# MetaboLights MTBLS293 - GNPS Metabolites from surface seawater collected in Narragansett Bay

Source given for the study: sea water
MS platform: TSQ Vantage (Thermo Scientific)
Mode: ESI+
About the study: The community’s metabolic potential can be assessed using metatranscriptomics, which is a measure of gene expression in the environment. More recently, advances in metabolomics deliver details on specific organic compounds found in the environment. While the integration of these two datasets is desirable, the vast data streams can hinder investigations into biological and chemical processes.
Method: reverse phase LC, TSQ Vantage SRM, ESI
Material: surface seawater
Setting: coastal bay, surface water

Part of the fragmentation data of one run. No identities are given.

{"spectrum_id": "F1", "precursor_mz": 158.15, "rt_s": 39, "peakList": [[73.9890, 4], [75.9505, 2], [101.9861, 55], [106.8999, 100], [111.9965, 3], [113.0262, 4], [113.9553, 5], [116.0282, 7], [130.9682, 4], [140.0480, 12], [140.9462, 2]]}

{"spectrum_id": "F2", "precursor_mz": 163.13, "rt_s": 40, "peakList": [[72.9170, 14], [88.9630, 19], [90.9580, 25], [106.0298, 3], [106.9886, 60], [117.1196, 4], [118.0558, 3], [120.9138, 100], [121.9154, 48], [123.0863, 2], [127.1212, 3], [133.9890, 2], [139.0933, 3], [139.8644, 10], [145.0947, 26], [146.1509, 13], [147.8909, 4]]}

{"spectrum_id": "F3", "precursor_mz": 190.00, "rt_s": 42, "peakList": [[84.0017, 2], [129.0267, 3], [129.9550, 3], [143.9956, 10], [144.8353, 11], [146.1558, 9], [147.0612, 5], [148.8887, 100], [154.9938, 3], [158.0418, 2], [161.0053, 3], [163.0337, 7], [166.0416, 2], [171.9032, 16]]}

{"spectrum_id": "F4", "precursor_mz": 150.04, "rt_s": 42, "peakList": [[86.1184, 2], [88.0061, 4], [104.1004, 3], [105.0728, 2], [105.9313, 31], [108.9043, 3], [109.9306, 7], [113.8599, 3], [122.0161, 8], [131.8636, 100], [133.0862, 4], [141.9492, 2]]}

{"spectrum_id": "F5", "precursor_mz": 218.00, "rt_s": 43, "peakList": [[72.9752, 5], [87.9826, 5], [118.9513, 4], [129.1227, 5], [139.1103, 2], [145.0206, 13], [154.9574, 26], [156.2044, 8], [158.0789, 3], [160.1157, 3], [161.0713, 10], [171.0375, 4], [171.8731, 18], [173.0340, 6], [173.9687, 16], [175.0258, 21], [176.9271, 100], [182.2338, 9], [190.1134, 3], [190.9560, 9], [192.1131, 2], [199.1942, 37], [199.9328, 76], [201.1014, 49]]}

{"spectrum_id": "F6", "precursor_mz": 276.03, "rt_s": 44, "peakList": [[157.0325, 3], [193.0269, 3], [214.8707, 5], [219.1667, 2], [221.2103, 9], [228.8714, 3], [230.7898, 8], [232.0651, 15], [233.9329, 22], [234.9578, 100], [246.9542, 4], [248.1171, 3], [252.8175, 9], [257.2827, 7], [258.2411, 14]]}

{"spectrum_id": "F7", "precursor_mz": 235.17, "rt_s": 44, "peakList": [[123.0432, 3], [153.0837, 3], [175.1790, 3], [179.0741, 100], [188.9580, 11], [192.9107, 14], [193.8933, 63], [207.0731, 4], [212.0388, 4], [217.1200, 10], [218.1639, 7]]}

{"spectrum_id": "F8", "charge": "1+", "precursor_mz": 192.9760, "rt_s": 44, "peakList": [[99.9226, 3], [134.9687, 15], [152.0012, 4], [152.9075, 100], [159.1450, 3], [166.1064, 12], [170.9034, 5], [176.1173, 5], [177.1574, 4], [178.9309, 2]]}

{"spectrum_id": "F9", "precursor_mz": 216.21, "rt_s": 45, "peakList": [[94.9437, 3], [113.8699, 3], [134.0415, 5], [160.0331, 5], [171.0974, 49], [174.9316, 100], [184.1105, 2], [188.2165, 8], [192.8525, 11], [198.2382, 35], [199.0888, 41]]}

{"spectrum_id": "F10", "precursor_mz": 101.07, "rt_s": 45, "peakList": [[58.9130, 25], [59.9293, 100], [72.8875, 12], [73.9911, 23], [83.0495, 38]]}

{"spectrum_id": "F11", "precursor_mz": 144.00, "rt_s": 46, "peakList": [[58.9464, 20], [70.9446, 7], [85.0423, 4], [86.0258, 4], [87.9958, 15], [97.0623, 5], [97.9413, 10], [99.0175, 7], [99.9683, 11], [101.0433, 3], [102.0781, 8], [112.8820, 3], [116.0979, 12], [116.9106, 3], [125.1691, 4], [125.9476, 100], [126.9608, 31]]}

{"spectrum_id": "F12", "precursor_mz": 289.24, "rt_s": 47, "peakList": [[90.9298, 3], [94.9640, 3], [127.0554, 3], [145.0432, 17], [159.0490, 8], [194.9711, 19], [220.8508, 39], [231.2390, 7], [242.9825, 17], [246.0591, 5], [247.9324, 100], [257.1126, 6], [270.9206, 16]]}

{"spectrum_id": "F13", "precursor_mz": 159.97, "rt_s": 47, "peakList": [[72.0670, 12], [85.0427, 5], [91.9140, 3], [96.8807, 3], [99.9410, 3], [101.9509, 7], [103.0718, 5], [109.0733, 6], [113.9862, 10], [115.1156, 2], [115.8869, 15], [117.1090, 4], [118.0391, 5], [118.8578, 8], [130.0094, 6], [132.1502, 17], [139.0626, 6], [141.8828, 100], [142.9823, 8]]}

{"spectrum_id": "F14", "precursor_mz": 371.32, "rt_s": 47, "peakList": [[110.9446, 6], [129.0828, 57], [147.0291, 54], [240.8721, 24], [258.9955, 100], [277.3476, 4], [329.7201, 20], [330.7775, 3], [342.0776, 3], [343.1018, 4], [348.0066, 6], [355.1328, 2]]}

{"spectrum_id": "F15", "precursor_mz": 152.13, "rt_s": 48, "peakList": [[88.9478, 4], [89.9245, 14], [93.8722, 3], [95.9866, 6], [105.0036, 3], [105.9825, 4], [107.0494, 6], [108.9253, 7], [109.8830, 22], [111.0523, 39], [111.9134, 10], [124.1326, 12], [125.1088, 20], [131.8673, 3], [133.8369, 47], [135.0091, 100], [137.8633, 2], [142.9605, 9]]}

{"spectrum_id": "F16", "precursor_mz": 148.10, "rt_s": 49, "peakList": [[74.0536, 11], [85.8695, 5], [88.8815, 11], [101.9241, 30], [103.9641, 14], [105.0943, 17], [115.0292, 4], [120.1087, 5], [127.0743, 24], [129.9614, 100], [131.0961, 48], [135.9355, 15], [139.1265, 17]]}

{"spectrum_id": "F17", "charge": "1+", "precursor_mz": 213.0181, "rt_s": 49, "peakList": [[83.1119, 2], [88.0006, 13], [88.9531, 3], [107.1212, 5], [113.8736, 2], [127.0255, 4], [131.1555, 6], [140.1803, 4], [141.0336, 9], [153.8665, 11], [156.0526, 4], [157.0080, 3], [157.9361, 57], [159.0242, 4], [163.1708, 7], [170.2025, 6], [171.0553, 25], [172.9621, 100], [177.1614, 13], [178.9723, 2], [181.9014, 4], [186.0482, 4], [187.0887, 3], [195.1318, 18], [196.1814, 15], [197.1775, 11], [202.0592, 7]]}

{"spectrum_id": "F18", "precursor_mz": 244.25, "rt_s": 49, "peakList": [[143.9571, 4], [154.0700, 6], [175.9475, 3], [184.9580, 4], [191.0665, 16], [199.1596, 100], [200.1526, 11], [201.8649, 3], [202.9572, 47], [216.0079, 6], [221.0287, 6], [225.8743, 38], [227.2361, 11]]}

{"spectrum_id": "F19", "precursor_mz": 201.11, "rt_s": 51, "peakList": [[80.9778, 4], [83.0949, 3], [94.9262, 7], [110.9512, 25], [114.1038, 10], [128.9134, 46], [131.0554, 2], [147.1030, 5], [149.9320, 2], [154.9982, 16], [156.1402, 17], [157.1327, 3], [158.8223, 10], [159.8148, 83], [164.8111, 4], [169.1097, 4], [182.9830, 100], [183.9607, 2]]}

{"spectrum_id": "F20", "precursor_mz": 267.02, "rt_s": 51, "peakList": [[125.0600, 14], [140.1497, 10], [153.1421, 15], [154.8624, 4], [164.1227, 7], [165.1959, 10], [166.8048, 3], [172.8301, 6], [175.1735, 6], [177.0284, 3], [181.0255, 15], [184.9504, 23], [194.7804, 5], [197.1324, 5], [207.1185, 10], [209.2068, 3], [210.2415, 6], [210.9764, 26], [221.0406, 54], [225.2054, 8], [225.9197, 100], [231.0814, 7], [235.0300, 6], [238.9684, 3], [242.8237, 13], [248.2611, 19], [249.0358, 35]]}

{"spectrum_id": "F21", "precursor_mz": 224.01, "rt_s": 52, "peakList": [[110.9413, 3], [119.1455, 2], [120.8915, 5], [162.9866, 2], [163.9308, 4], [165.0075, 24], [172.8367, 3], [177.0043, 27], [178.0705, 25], [179.1206, 3], [182.9167, 100], [189.2249, 2], [196.0309, 3], [200.0970, 5], [200.8705, 6], [203.0729, 2], [205.2553, 5], [206.1998, 8], [207.1409, 8], [209.0859, 3]]}

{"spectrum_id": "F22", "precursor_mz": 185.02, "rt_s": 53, "peakList": [[82.9945, 3], [96.9728, 2], [102.0445, 3], [112.9319, 7], [124.9569, 4], [127.0006, 2], [138.9496, 7], [140.1145, 3], [140.8692, 44], [142.9590, 9], [143.8904, 100], [149.0141, 16], [153.1808, 3], [156.9660, 3], [162.0297, 3], [167.0236, 35], [168.0952, 10], [173.0666, 6], [176.0269, 3]]}

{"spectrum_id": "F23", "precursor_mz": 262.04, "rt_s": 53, "peakList": [[86.0302, 2], [117.0415, 7], [126.9238, 5], [147.1334, 6], [175.2262, 6], [177.9952, 3], [179.0958, 10], [189.9006, 5], [216.0853, 18], [219.1772, 5], [220.0194, 35], [220.8450, 100], [224.0430, 8], [226.1532, 6], [239.2851, 3], [244.2214, 6], [244.8971, 6], [247.2529, 6]]}

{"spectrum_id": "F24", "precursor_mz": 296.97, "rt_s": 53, "peakList": [[94.8766, 8], [109.0274, 5], [158.0480, 7], [189.8423, 11], [198.0967, 25], [202.9679, 4], [226.1134, 6], [251.1500, 69], [253.0494, 14], [254.1152, 8], [254.8580, 35], [260.7502, 20], [278.3356, 16], [279.2854, 100]]}

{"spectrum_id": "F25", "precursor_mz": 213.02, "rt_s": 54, "peakList": [[81.0636, 2], [88.0262, 15], [95.0452, 6], [99.0327, 5], [106.9520, 2], [141.0999, 3], [161.0527, 5], [166.8627, 100], [170.0519, 5], [170.9769, 9], [171.8236, 19], [177.1239, 15], [182.1745, 4], [185.1107, 8], [195.1618, 42]]}

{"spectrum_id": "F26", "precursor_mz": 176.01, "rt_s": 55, "peakList": [[88.9326, 17], [96.9544, 3], [106.0344, 3], [118.0076, 12], [131.0393, 2], [134.1500, 8], [139.9917, 2], [141.1477, 3], [146.0802, 8], [155.0025, 15], [157.0499, 10], [157.9669, 100], [159.1951, 9]]}

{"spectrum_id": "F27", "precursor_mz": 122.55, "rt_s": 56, "peakList": [[78.8794, 5], [79.8689, 7], [93.9682, 18], [94.8949, 30], [96.0258, 7], [102.0063, 83], [103.9267, 100], [106.0359, 7]]}

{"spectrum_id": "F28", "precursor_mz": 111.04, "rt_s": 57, "peakList": [[69.0242, 4], [69.9972, 6], [83.0301, 3], [84.0896, 15], [91.1015, 3], [92.9443, 4], [93.8882, 5], [98.8965, 100]]}

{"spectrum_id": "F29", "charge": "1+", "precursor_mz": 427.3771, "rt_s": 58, "peakList": [[128.9057, 20], [140.8910, 3], [268.3030, 6], [268.9673, 100], [287.1275, 32], [302.1367, 4], [385.6851, 6], [408.9120, 8]]}

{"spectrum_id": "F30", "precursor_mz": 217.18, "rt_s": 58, "peakList": [[72.9810, 24], [98.8726, 3], [111.0779, 33], [113.0336, 4], [126.9924, 41], [143.9571, 2], [144.9433, 21], [152.8585, 2], [155.0487, 79], [157.0030, 8], [159.2004, 4], [160.9357, 14], [171.1098, 13], [173.1135, 100], [174.8716, 46], [175.8515, 93], [185.1088, 14], [199.0101, 65], [200.2519, 9]]}

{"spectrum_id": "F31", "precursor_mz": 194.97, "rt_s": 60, "peakList": [[88.9179, 7], [133.0477, 6], [134.9335, 13], [138.0506, 7], [151.0166, 3], [152.8536, 7], [153.8919, 100], [163.0508, 6], [165.9501, 8], [167.1625, 2], [176.1905, 4], [176.9917, 18]]}

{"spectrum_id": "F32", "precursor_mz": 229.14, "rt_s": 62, "peakList": [[82.9131, 5], [111.0248, 3], [122.9962, 2], [127.0061, 2], [128.9277, 33], [130.1681, 4], [141.0102, 4], [146.9471, 37], [151.1109, 3], [155.0137, 2], [156.9927, 3], [187.8757, 16], [193.0179, 12], [200.9107, 4], [211.0949, 100]]}

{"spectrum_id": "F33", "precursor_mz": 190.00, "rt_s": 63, "peakList": [[83.0706, 5], [100.1028, 10], [130.0369, 2], [144.1069, 7], [144.9877, 10], [145.9938, 16], [148.0206, 13], [148.9543, 100], [155.9424, 6], [157.9535, 37], [162.1639, 20], [162.8298, 4], [166.8684, 22], [169.1819, 24], [171.0266, 9], [171.8996, 49], [173.1574, 39], [175.8620, 3], [177.9255, 14], [180.9266, 22]]}

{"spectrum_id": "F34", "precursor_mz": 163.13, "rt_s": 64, "peakList": [[55.0316, 3], [73.0683, 25], [82.9224, 3], [88.0017, 5], [88.9546, 35], [90.9557, 48], [101.0895, 8], [102.0347, 3], [104.9880, 6], [106.9086, 97], [117.1546, 2], [120.0429, 7], [120.9267, 100], [121.9720, 72], [134.8924, 14], [135.8758, 14], [138.8957, 3], [139.9404, 11], [144.9920, 74]]}

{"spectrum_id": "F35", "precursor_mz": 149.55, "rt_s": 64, "peakList": [[83.0367, 5], [86.9919, 5], [103.9612, 3], [104.8974, 4], [105.9118, 47], [106.9125, 5], [108.0537, 6], [108.9586, 6], [120.9720, 26], [121.9877, 6], [123.0271, 5], [130.9082, 100], [132.0703, 12], [139.9752, 17]]}

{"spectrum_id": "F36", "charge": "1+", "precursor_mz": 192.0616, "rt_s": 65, "peakList": [[68.9828, 4], [99.9619, 4], [119.0247, 41], [122.1118, 6], [136.1445, 4], [144.0018, 5], [146.0009, 23], [147.0375, 3], [149.0421, 10], [149.9429, 34], [150.9684, 100], [156.0372, 21], [164.0737, 19], [170.9510, 30], [171.9056, 20], [172.9693, 35], [173.9936, 60], [174.9010, 4], [179.9588, 26], [183.0318, 4], [192.0590, 23]]}

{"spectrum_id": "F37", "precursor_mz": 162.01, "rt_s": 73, "peakList": [[54.9486, 3], [71.9261, 8], [84.9576, 3], [111.9065, 7], [116.9473, 3], [117.9583, 3], [118.8796, 25], [120.0013, 42], [128.8852, 8], [133.8630, 12], [137.0257, 3], [141.0498, 100], [143.9972, 40], [151.1175, 5], [153.2009, 9], [154.9627, 9]]}

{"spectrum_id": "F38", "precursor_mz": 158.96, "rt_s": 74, "peakList": [[106.9100, 28], [116.8841, 100]]}

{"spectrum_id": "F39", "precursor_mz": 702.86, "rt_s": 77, "peakList": [[362.7403, 5], [430.8240, 45], [498.6933, 14], [566.6965, 100], [634.6445, 37]]}

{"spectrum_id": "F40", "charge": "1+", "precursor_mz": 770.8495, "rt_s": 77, "peakList": [[362.6863, 2], [430.8426, 14], [498.7171, 28], [566.6573, 27], [634.6825, 100], [702.5562, 78]]}
